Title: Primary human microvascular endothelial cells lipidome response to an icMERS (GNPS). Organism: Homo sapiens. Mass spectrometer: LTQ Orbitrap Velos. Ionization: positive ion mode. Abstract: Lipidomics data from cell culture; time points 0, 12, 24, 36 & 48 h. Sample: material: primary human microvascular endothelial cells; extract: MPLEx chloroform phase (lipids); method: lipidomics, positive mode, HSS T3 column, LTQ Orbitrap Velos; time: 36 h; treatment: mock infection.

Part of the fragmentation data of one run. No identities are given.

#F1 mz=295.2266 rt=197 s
m/z, Intensity %
95.0854, 11
97.0646, 9
97.1009, 5
107.0855, 8
109.1012, 16
111.0805, 7
119.0855, 6
121.1013, 10
123.0805, 18
123.1169, 10
125.0961, 7
133.1012, 5
135.1170, 7
137.0963, 10
137.1326, 5
139.1118, 5
149.1326, 12
151.1481, 5
163.1483, 9
165.1277, 4
179.1435, 6
181.1589, 11
221.1176, 8
249.2217, 9
259.2058, 6
267.2323, 8
277.2165, 54
295.2265, 100

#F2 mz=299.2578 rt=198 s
m/z, Intensity %
83.1073, 3
123.1433, 4
126.9891, 2
153.1953, 2
166.9586, 3
169.2001, 3
171.1917, 3
175.1371, 3
179.1987, 2
183.1171, 5
185.0895, 5
197.1216, 3
198.1231, 2
199.1931, 6
200.1978, 2
209.2348, 2
211.1594, 6
235.2890, 4
240.2238, 2
243.0991, 2
253.2083, 15
254.2400, 7
257.2549, 7
263.2835, 39
267.2029, 45
271.2285, 4
281.1732, 100
282.3408, 5

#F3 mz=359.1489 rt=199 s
m/z, Intensity %
81.0504, 3
85.0478, 2
91.0975, 31
97.0488, 15
99.1144, 2
105.0128, 7
109.0403, 4
111.1217, 2
123.1618, 3
127.0440, 29
129.1217, 3
145.0464, 19
159.1780, 1
189.0914, 2
195.1336, 2
201.0207, 4
207.1404, 1
219.1690, 8
231.1617, 10
233.1301, 1
237.2468, 2
249.0861, 34
251.1168, 100
267.1039, 48
314.2333, 1
323.2342, 1
341.1474, 44
342.2252, 2

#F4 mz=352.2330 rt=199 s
m/z, Intensity %
97.0607, 19
99.0498, 9
101.1295, 17
111.1198, 9
112.9912, 37
121.0878, 7
123.0233, 10
125.0382, 8
131.1034, 13
141.1035, 7
154.9700, 6
171.0799, 8
179.1701, 4
222.1649, 10
231.2162, 4
252.1284, 4
255.1926, 9
278.3167, 7
289.0693, 54
294.2419, 3
307.3621, 5
316.3191, 8
317.1915, 4
320.2348, 4
324.3745, 20
333.3538, 7
334.2430, 100
335.2663, 11

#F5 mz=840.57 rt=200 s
m/z, Intensity %
251.1096, 11
363.2437, 5
376.3809, 5
382.8722, 5
387.3975, 5
433.2470, 5
558.6395, 5
631.3088, 6
654.6990, 5
655.6407, 8
685.3931, 7
710.5766, 5
717.5227, 5
741.5339, 7
747.4139, 5
755.6589, 6
759.5327, 9
767.5988, 5
773.6425, 27
777.6037, 13
787.6463, 12
795.5564, 72
796.4465, 5
804.4800, 16
805.6913, 42
808.4483, 12
822.6999, 51
823.6064, 100

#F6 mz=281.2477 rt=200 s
m/z, Intensity %
97.0396, 3
109.1468, 2
119.1198, 2
123.1004, 3
135.1125, 2
137.1746, 3
139.0996, 3
149.1378, 2
151.1829, 3
155.1525, 2
157.0709, 1
165.1301, 3
179.2108, 4
183.1685, 2
185.1964, 1
189.2057, 2
207.1623, 5
211.1759, 3
217.1965, 2
221.1780, 5
223.2120, 3
225.1759, 2
235.2049, 13
239.2245, 2
245.2464, 16
249.2268, 2
253.2534, 5
263.2202, 100

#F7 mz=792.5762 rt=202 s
m/z, Intensity %
267.1526, 8
301.2119, 8
311.2773, 10
339.2945, 11
432.3812, 20
461.3448, 8
547.6041, 9
575.5459, 15
583.5653, 8
607.6243, 30
619.2860, 9
651.6663, 15
662.4816, 10
679.6043, 8
680.4894, 11
683.4746, 22
707.5672, 8
711.4124, 8
725.5130, 41
729.6006, 10
732.3618, 15
734.1683, 11
739.4836, 18
747.5424, 16
757.4589, 77
760.6993, 15
774.6107, 55
775.5616, 100

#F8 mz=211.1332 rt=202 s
m/z, Intensity %
95.0854, 2
97.0647, 3
107.0855, 7
109.0648, 5
109.1012, 6
111.0804, 2
113.0599, 3
115.0754, 5
119.0856, 8
121.1014, 4
123.0806, 12
123.1169, 9
125.0963, 2
133.1014, 4
135.0808, 3
137.0965, 8
147.1171, 24
149.1331, 3
151.0744, 4
151.1120, 100
153.0913, 5
165.0911, 3
165.1276, 12
166.1592, 2
169.1229, 3
175.1119, 12
193.1226, 28
211.1335, 20

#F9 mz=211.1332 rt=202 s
m/z, Intensity %
113.0893, 1
123.1021, 3
137.1391, 3
147.1735, 37
149.1019, 3
151.1226, 12
153.0340, 6
165.1880, 7
169.1112, 9
175.1525, 13
179.1401, 2
181.1719, 2
193.1256, 100
194.1560, 3

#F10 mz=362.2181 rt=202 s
m/z, Intensity %
93.0858, 6
95.0670, 8
97.0814, 17
99.0478, 18
109.0917, 4
113.1305, 13
121.1485, 5
123.1312, 20
127.1035, 4
131.1232, 5
139.1421, 6
149.1493, 4
157.1780, 13
169.1608, 8
181.1736, 7
199.2509, 8
215.0528, 6
232.2508, 7
269.3222, 4
270.2025, 12
288.2261, 7
299.2700, 9
317.1716, 11
327.0545, 14
330.1677, 4
344.2996, 53
345.1868, 100
354.1076, 7

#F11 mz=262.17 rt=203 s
m/z, Intensity %
95.1224, 2
99.0743, 3
109.0849, 2
111.1207, 2
113.0707, 6
127.0651, 5
139.1765, 2
167.1611, 1
171.1210, 1
185.1283, 5
188.2053, 2
199.2132, 1
209.2343, 1
217.1623, 100
227.0755, 21
234.2309, 1
244.1731, 8
245.1082, 18

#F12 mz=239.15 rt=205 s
m/z, Intensity %
89.1093, 30
113.1501, 2
123.0864, 5
133.0474, 100
137.1141, 2
139.0959, 2
143.1891, 1
149.1221, 1
151.0703, 11
155.1319, 1
161.2072, 2
163.1712, 3
165.1880, 3
167.1537, 1
169.1786, 3
175.1697, 1
177.0926, 31
179.1216, 5
181.1314, 10
193.1108, 6
195.1392, 10
196.1064, 1
197.2152, 2
203.1088, 10
207.2032, 2
211.2357, 2
221.1330, 61
222.1212, 2

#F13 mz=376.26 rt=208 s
m/z, Intensity %
209.1031, 6
253.1553, 1
292.2175, 3
293.2257, 41
294.3102, 2
302.2344, 25
303.1211, 1
341.1882, 4
358.4228, 38
359.2127, 100
360.1742, 1

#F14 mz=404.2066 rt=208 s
m/z, Intensity %
251.1786, 1
267.1895, 1
360.0516, 11
369.3280, 3
370.2439, 3
375.2812, 2
387.2704, 20
388.1846, 100

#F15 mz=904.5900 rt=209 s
m/z, Intensity %
331.2985, 18
405.2594, 19
407.2354, 14
437.3805, 18
466.3935, 11
473.2488, 14
529.3577, 14
553.2709, 11
576.5583, 13
577.7548, 17
603.9963, 18
605.5861, 13
627.5881, 31
644.6718, 12
711.5107, 13
767.3766, 16
812.0181, 11
841.6111, 17
851.7228, 34
854.6805, 11
859.6968, 11
868.6356, 21
869.6301, 94
871.2004, 14
872.5878, 40
885.9630, 11
886.7834, 100
887.7012, 69

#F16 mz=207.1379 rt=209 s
m/z, Intensity %
95.0491, 3
105.0698, 1
107.0491, 3
119.0857, 1
121.0650, 3
123.0443, 3
123.0806, 4
133.0650, 2
133.1014, 2
135.0808, 8
137.0599, 1
137.0963, 1
147.0807, 2
147.1172, 1
149.0963, 16
151.0757, 15
151.1120, 1
161.0965, 10
161.1328, 1
163.1121, 6
165.0913, 8
165.1279, 1
178.0993, 1
179.1071, 4
189.0916, 3
189.1278, 5
189.1648, 1
207.1382, 100

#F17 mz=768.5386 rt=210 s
m/z, Intensity %
184.1575, 1
213.2074, 2
231.1740, 1
376.2928, 11
392.4241, 4
393.3222, 12
639.3882, 1
723.6397, 2
733.5909, 4
750.2523, 6
751.5468, 100

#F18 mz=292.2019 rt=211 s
m/z, Intensity %
101.1167, 4
113.1173, 3
123.1269, 2
131.0908, 52
139.1430, 2
143.0775, 4
157.0909, 3
169.0794, 24
170.1369, 4
201.1550, 3
208.2453, 5
209.2577, 47
210.1592, 13
214.2184, 4
215.1712, 4
216.2123, 2
218.2116, 8
219.1449, 3
229.1383, 5
232.2068, 5
234.2975, 7
239.2819, 3
242.1847, 2
256.3102, 5
257.1819, 15
264.2303, 3
274.2230, 63
275.1890, 100

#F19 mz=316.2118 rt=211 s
m/z, Intensity %
102.0913, 59
115.0390, 4
123.1170, 20
128.1073, 4
133.0493, 1
144.0656, 2
159.0654, 7
176.0920, 21
184.1698, 3
216.1235, 71
260.1502, 3
275.1754, 3
316.2125, 100

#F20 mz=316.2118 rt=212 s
m/z, Intensity %
84.0783, 2
102.1105, 75
111.0679, 4
115.1386, 3
123.1230, 13
125.1333, 2
133.0894, 2
159.1441, 2
169.1351, 3
176.1911, 17
184.1814, 13
197.0804, 2
213.1807, 2
216.1195, 100
225.1048, 2
239.1809, 5
241.2112, 4
253.2952, 8
255.1966, 6
260.1862, 8
263.2255, 3
270.3186, 3
271.2744, 3
281.0616, 20
284.2621, 4
285.2969, 2
298.1544, 21
299.1735, 64

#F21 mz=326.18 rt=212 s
m/z, Intensity %
131.0701, 1
133.0499, 18
133.0862, 100
140.1072, 1
177.0762, 6
177.1125, 14
221.1024, 46
221.1390, 12
243.0902, 3
265.1297, 2
290.2202, 1
309.1549, 38

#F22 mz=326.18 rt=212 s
m/z, Intensity %
89.0597, 4
133.0678, 20
177.1044, 4
221.1131, 33
265.1238, 2
280.2484, 1
281.1598, 2
283.2860, 1
290.2643, 1
291.2580, 1
294.2502, 1
307.1945, 3
308.3650, 11
309.1722, 100

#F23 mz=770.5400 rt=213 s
m/z, Intensity %
248.0396, 4
341.3691, 5
367.2955, 5
377.1839, 9
378.3680, 5
385.1382, 4
395.3980, 12
447.4037, 4
453.4251, 5
457.4439, 5
485.2587, 5
507.2396, 4
512.5193, 4
515.4633, 4
575.7999, 7
628.8841, 5
629.5212, 7
640.6312, 5
667.5082, 4
670.6198, 4
693.5095, 8
694.7579, 4
703.4554, 13
712.4254, 12
735.4673, 17
736.3845, 4
752.4510, 22
753.6052, 100

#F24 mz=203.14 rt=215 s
m/z, Intensity %
56.0534, 5
56.9484, 3
61.9791, 7
97.0740, 2
99.1311, 5
103.1066, 6
107.0697, 6
111.1240, 4
112.1464, 19
115.1224, 2
117.1038, 2
121.0924, 5
127.1067, 4
139.0827, 4
140.1314, 26
141.1606, 8
143.1097, 14
157.1438, 40
158.1045, 3
167.2057, 11
168.9932, 2
170.0629, 14
171.1306, 9
175.1364, 18
176.2204, 1
185.1475, 100
186.1431, 24
200.2294, 3

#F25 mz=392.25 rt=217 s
m/z, Intensity %
207.1133, 3
224.1400, 1
290.1851, 2
308.1971, 100
374.2440, 48
392.2544, 46

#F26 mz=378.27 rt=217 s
m/z, Intensity %
209.2260, 5
210.2256, 5
276.2763, 10
292.2450, 9
293.2098, 22
294.2503, 100
295.3031, 56
303.2297, 34
304.1866, 21
358.2808, 5
359.3270, 51
360.3274, 57

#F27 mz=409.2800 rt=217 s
m/z, Intensity %
99.1247, 1
123.1571, 4
174.1797, 3
209.1377, 1
237.2073, 1
249.2282, 1
279.1727, 1
292.2569, 10
293.2222, 24
308.2335, 4
309.2044, 8
332.3114, 2
333.3976, 8
335.4012, 1
349.4316, 3
351.2708, 3
361.3670, 3
362.1205, 2
363.3474, 4
373.2957, 6
374.3113, 2
375.3795, 2
377.2688, 2
379.3490, 2
391.3719, 46
392.2822, 100
393.1193, 2
400.3492, 1

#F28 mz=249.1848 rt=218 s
m/z, Intensity %
107.0491, 2
109.1012, 7
121.0284, 3
123.0805, 2
127.0754, 3
135.0807, 27
147.0807, 6
149.0599, 36
149.0963, 12
151.0756, 16
161.0966, 4
163.1120, 5
165.0912, 5
175.0758, 8
175.1119, 23
177.1278, 3
179.1070, 10
189.0913, 6
189.1279, 5
193.1225, 11
203.1070, 7
203.1433, 2
221.1175, 6
221.1514, 8
231.1021, 5
231.1385, 4
231.1747, 10
249.1853, 100

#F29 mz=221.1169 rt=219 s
m/z, Intensity %
99.0439, 20
121.0649, 1
123.0804, 1
125.0597, 1
133.1014, 1
135.0807, 2
137.0600, 6
139.0729, 2
147.0806, 2
149.0599, 13
149.0961, 2
151.0748, 3
151.1119, 2
161.0962, 2
161.1328, 1
163.1119, 3
165.0548, 11
165.0912, 2
175.0757, 2
175.1120, 5
177.0911, 1
179.1068, 3
179.1432, 2
193.0863, 5
193.1225, 13
203.1069, 9
203.1434, 2
221.1176, 100

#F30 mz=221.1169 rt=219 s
m/z, Intensity %
71.0760, 2
89.0203, 3
99.0338, 100
107.1328, 2
109.1009, 2
119.1211, 2
121.1350, 3
123.0786, 5
125.1120, 4
133.1077, 7
135.0861, 4
136.9905, 3
139.1149, 2
147.1013, 5
149.0394, 21
151.1312, 10
161.0923, 13
163.0950, 18
163.8430, 1
165.0765, 32
175.1820, 13
177.0888, 5
179.1082, 28
185.1844, 3
189.1888, 2
193.1243, 18
202.1329, 3
203.1020, 97

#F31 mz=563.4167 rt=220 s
m/z, Intensity %
156.1653, 4
170.1455, 49
187.1632, 41
188.1282, 100
376.2833, 37
377.2683, 16
392.3745, 1
503.3739, 3
531.3819, 24
545.3367, 3
546.3213, 10
554.3737, 2

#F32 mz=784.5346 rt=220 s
m/z, Intensity %
95.1208, 2
117.0912, 3
121.8657, 2
131.0701, 4
132.8624, 3
133.0860, 100
161.0351, 2
175.0970, 5
177.1124, 19
184.0736, 37
393.0381, 4
492.9337, 3
507.3797, 3
508.1677, 3
558.8054, 2
630.0760, 2

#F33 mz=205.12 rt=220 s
m/z, Intensity %
56.9424, 1
87.0927, 1
99.1332, 2
103.1254, 1
105.0825, 2
112.0895, 1
121.1348, 9
123.1152, 7
129.1573, 1
131.1014, 1
133.1148, 5
135.0675, 15
137.0792, 14
141.0473, 5
143.1317, 2
145.1512, 7
147.1671, 12
148.1634, 1
149.0288, 100
159.1340, 18
161.1419, 12
163.1631, 71
169.1969, 3
173.1667, 2
175.1329, 6
177.1886, 35
187.1244, 95
188.1383, 10

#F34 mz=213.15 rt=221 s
m/z, Intensity %
56.9308, 1
97.1208, 2
107.1074, 2
109.1041, 3
111.1225, 1
113.1341, 2
115.1246, 2
123.1326, 4
125.1659, 3
135.1570, 3
137.1568, 2
138.1424, 24
139.1692, 5
140.1185, 4
141.1464, 2
151.1191, 2
153.0799, 15
155.1213, 6
157.1608, 2
167.0961, 18
169.0645, 3
171.1553, 2
177.1532, 12
183.2242, 3
185.1755, 29
195.0979, 100
196.1250, 4

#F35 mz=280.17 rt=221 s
m/z, Intensity %
132.1035, 16
137.0965, 29
138.0993, 34
149.0236, 100
149.0600, 35
150.0270, 98
150.0628, 22
162.1251, 16
203.1446, 14
247.1235, 13
262.1863, 24
262.2220, 15
263.2367, 31

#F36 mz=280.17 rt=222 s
m/z, Intensity %
89.0430, 29
119.1319, 2
145.0611, 59
149.0377, 16
150.0453, 19
151.0230, 14
190.0496, 1
196.1756, 1
205.1130, 35
206.0888, 100
207.1269, 12
219.2245, 1
220.0882, 2
220.9592, 1
222.1471, 4
233.2703, 1
244.2781, 2
248.2258, 2
252.1988, 2
262.2292, 23
263.1598, 40

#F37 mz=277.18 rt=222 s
m/z, Intensity %
109.1014, 2
123.0802, 1
135.0810, 1
149.0599, 6
165.0549, 13
175.1118, 1
189.0905, 1
193.1224, 4
203.0702, 1
203.1065, 1
203.1432, 1
217.0869, 2
217.1227, 1
217.1592, 1
219.1379, 2
221.1175, 100
221.1477, 1
221.1605, 1
231.1383, 1
235.1700, 1
249.1462, 4
249.1842, 2
259.1331, 3
259.1677, 2
259.2067, 2

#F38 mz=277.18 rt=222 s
m/z, Intensity %
123.1180, 2
135.1545, 1
137.0868, 3
139.0655, 1
149.0943, 7
155.1746, 3
161.0698, 2
163.1729, 2
165.0776, 6
175.1124, 1
177.0972, 3
179.2223, 1
181.1875, 2
189.1083, 2
193.0859, 3
201.0402, 2
203.0322, 13
205.1640, 3
217.1349, 5
219.1002, 5
221.0905, 100
231.1032, 6
235.1676, 5
241.1183, 4
245.1670, 2
249.1319, 9
259.1086, 54
260.2013, 4

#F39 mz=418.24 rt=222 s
m/z, Intensity %
97.0647, 1
101.0597, 5
111.0441, 17
113.0598, 1
129.0548, 26
147.0654, 4
183.1019, 19
201.1126, 100
255.1595, 7
273.1698, 2
311.1497, 7
329.1600, 16
383.2067, 3
401.2178, 42
418.2360, 1

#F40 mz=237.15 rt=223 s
m/z, Intensity %
109.1382, 4
115.0401, 6
119.0340, 5
121.0461, 7
123.1052, 5
135.0874, 2
137.0549, 3
139.1043, 2
149.0802, 4
151.1562, 2
153.1004, 2
159.2013, 2
160.0857, 2
161.1387, 4
163.1583, 5
167.0675, 14
175.0468, 2
177.2068, 9
179.0906, 17
181.1850, 4
191.1825, 6
193.1099, 5
195.1102, 6
201.1857, 5
205.0983, 2
209.1012, 6
219.1213, 100
220.1000, 2

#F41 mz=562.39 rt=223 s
m/z, Intensity %
153.1735, 1
154.1541, 3
171.1669, 100
187.1820, 87
376.2841, 50
376.9839, 2
392.2683, 6
527.3002, 1
544.3983, 3
545.3719, 12
553.8500, 1

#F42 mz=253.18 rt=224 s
m/z, Intensity %
103.0517, 4
111.0774, 3
113.0664, 5
115.1561, 3
121.1486, 2
123.1181, 9
133.0941, 2
137.1664, 3
139.1135, 2
140.1005, 3
149.0906, 3
153.1803, 3
175.1555, 6
177.2029, 5
179.0979, 6
183.1264, 3
189.1577, 3
193.1295, 9
195.1460, 22
197.1266, 6
207.1556, 7
211.2153, 5
217.1564, 14
219.2550, 2
221.1606, 9
225.2011, 4
235.1984, 100
236.2143, 3

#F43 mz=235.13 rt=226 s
m/z, Intensity %
95.0490, 4
113.0597, 61
119.0493, 2
123.0803, 3
135.0806, 7
147.0805, 2
149.0600, 12
149.0959, 3
151.0754, 6
161.0600, 2
161.0966, 4
163.1118, 2
165.0914, 4
167.0706, 14
175.1119, 6
177.0913, 3
177.1279, 4
179.0706, 12
179.1071, 3
189.0913, 6
189.1277, 14
189.1643, 2
193.1225, 3
193.1587, 3
217.0862, 19
217.1226, 41
217.1599, 5
235.1327, 100

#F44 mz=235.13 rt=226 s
m/z, Intensity %
113.1548, 47
119.0875, 1
123.1285, 3
135.1532, 5
137.0874, 2
149.0703, 5
151.0682, 3
159.1902, 2
161.1143, 4
165.0766, 2
167.0731, 24
175.1620, 7
177.1081, 5
179.0503, 11
189.1935, 7
191.2191, 3
193.1438, 7
199.1062, 2
207.1857, 4
217.0961, 100
218.1806, 1

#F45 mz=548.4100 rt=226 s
m/z, Intensity %
133.0857, 1
156.1381, 2
157.1420, 1
171.1495, 100
172.1532, 63
173.1288, 2
173.1564, 13
376.2590, 2
377.2612, 4
530.5276, 1

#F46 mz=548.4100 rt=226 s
m/z, Intensity %
153.1444, 1
155.1769, 2
156.0417, 2
171.1396, 100
172.1306, 74
173.1269, 30
376.2804, 8
377.2654, 16
378.2784, 1
393.2991, 3
503.4428, 3
530.4978, 10
531.3592, 13

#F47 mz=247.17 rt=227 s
m/z, Intensity %
119.1141, 2
123.1669, 3
125.1435, 7
135.1096, 8
137.1299, 3
141.1533, 2
147.0657, 3
149.0838, 15
151.1252, 5
159.1453, 2
161.1122, 3
163.1907, 5
173.1267, 8
175.1182, 6
177.1185, 11
183.1928, 2
187.1358, 11
189.1073, 26
191.0981, 76
201.1587, 21
203.1700, 11
205.1266, 11
211.2069, 1
215.1014, 5
217.1550, 2
219.1352, 27
229.1407, 100
230.1772, 9

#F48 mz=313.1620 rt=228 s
m/z, Intensity %
123.0733, 16
125.0608, 2
137.0429, 17
138.1028, 4
139.0995, 3
167.0623, 4
177.1986, 3
179.1165, 5
181.0627, 100
181.8929, 3
183.0756, 34
195.0959, 45
197.0769, 16
205.0818, 7
211.2291, 2
225.1442, 7
231.2098, 4
235.2570, 3
237.2018, 2
239.1263, 15
253.2200, 11
255.1665, 45
267.2267, 4
277.2378, 5
281.2924, 19
285.2304, 2
295.2161, 27
299.2309, 5

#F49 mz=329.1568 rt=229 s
m/z, Intensity %
95.1174, 4
123.0583, 14
125.0630, 2
137.0151, 24
138.1193, 4
139.0549, 12
152.0679, 2
165.0702, 3
177.0214, 2
179.1851, 2
181.0776, 15
183.0345, 25
195.0648, 16
197.1085, 56
211.1135, 4
212.9640, 3
229.1410, 2
237.1902, 3
239.1245, 4
241.2096, 3
247.0873, 14
251.0128, 9
252.9641, 15
255.1391, 100
269.1494, 16
297.2056, 3
311.1536, 10
312.2791, 2

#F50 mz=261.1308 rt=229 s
m/z, Intensity %
58.9390, 2
105.0333, 3
123.1389, 6
124.9944, 3
135.1285, 9
139.0735, 14
149.1001, 11
167.0804, 3
173.1985, 7
175.2038, 3
177.1203, 4
179.0703, 3
187.1278, 6
189.1693, 3
191.1738, 2
199.1583, 2
203.1947, 24
205.2201, 15
215.2197, 30
217.1768, 10
218.0793, 3
219.2495, 17
229.2243, 7
231.1505, 6
233.2545, 17
243.1836, 100
244.1623, 5
247.1224, 4

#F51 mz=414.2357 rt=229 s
m/z, Intensity %
123.0115, 6
133.1012, 8
183.1069, 9
221.2245, 9
223.1649, 14
239.2255, 7
255.1933, 12
281.2430, 24
282.2552, 9
283.1898, 11
295.1928, 23
296.2649, 7
297.2276, 8
309.3354, 10
331.3245, 9
332.1995, 16
339.2568, 19
340.1919, 11
353.2728, 41
354.2628, 22
355.2281, 11
356.2907, 34
357.2674, 14
379.3359, 8
382.3720, 9
395.3234, 9
396.2704, 32
397.2894, 100
